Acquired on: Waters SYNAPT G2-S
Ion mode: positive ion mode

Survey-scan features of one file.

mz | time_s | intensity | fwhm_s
219.933 | 137 | 1.9e2 | 4
280.874 | 137 | 1.3e2 | 6
136.925 | 138 | 6.2e2 | 12
140.997 | 138 | 3.2e2 | 6
186.919 | 138 | 1.8e2 | 9
115.001 | 138 | 1.7e2 | 15
168.998 | 138 | 1.1e2 | 8
104.002 | 139 | 4.8e2 | 7
98.965 | 139 | 3.0e2 | 23
180.944 | 139 | 2.2e2 | 12
293.110 | 139 | 1.7e2 | 11
142.958 | 141 | 3.1e2 | 10
139.959 | 141 | 2.2e2 | 11
229.140 | 141 | 2.2e2 | 25
140.961 | 142 | 4.6e2 | 11
111.962 | 142 | 2.7e2 | 7
100.926 | 143 | 2.3e2 | 10
191.914 | 143 | 2.1e2 | 9
114.086 | 143 | 1.8e2 | 11
197.124 | 143 | 1.7e2 | 9
136.071 | 143 | 1.5e2 | 6
194.117 | 144 | 5.2e2 | 7
301.077 | 144 | 3.9e2 | 10
158.970 | 144 | 1.2e2 | 11
86.012 | 144 | 2.1e2 | 13
270.919 | 144 | 1.1e2 | 5
214.918 | 145 | 4.6e2 | 4
96.966 | 145 | 1.4e2 | 6
78.977 | 145 | 3.0e2 | 5
140.064 | 145 | 2.1e2 | 16
219.934 | 145 | 1.9e2 | 13
163.034 | 146 | 3.8e2 | 4
140.997 | 146 | 2.9e2 | 5
114.962 | 146 | 1.8e2 | 11
91.048 | 146 | 1.1e2 | 17
284.239 | 147 | 8.1e2 | 4
103.950 | 147 | 1.9e2 | 6
141.930 | 148 | 2.2e2 | 10
177.952 | 148 | 8.4e1 | 5
193.929 | 148 | 2.6e2 | 8
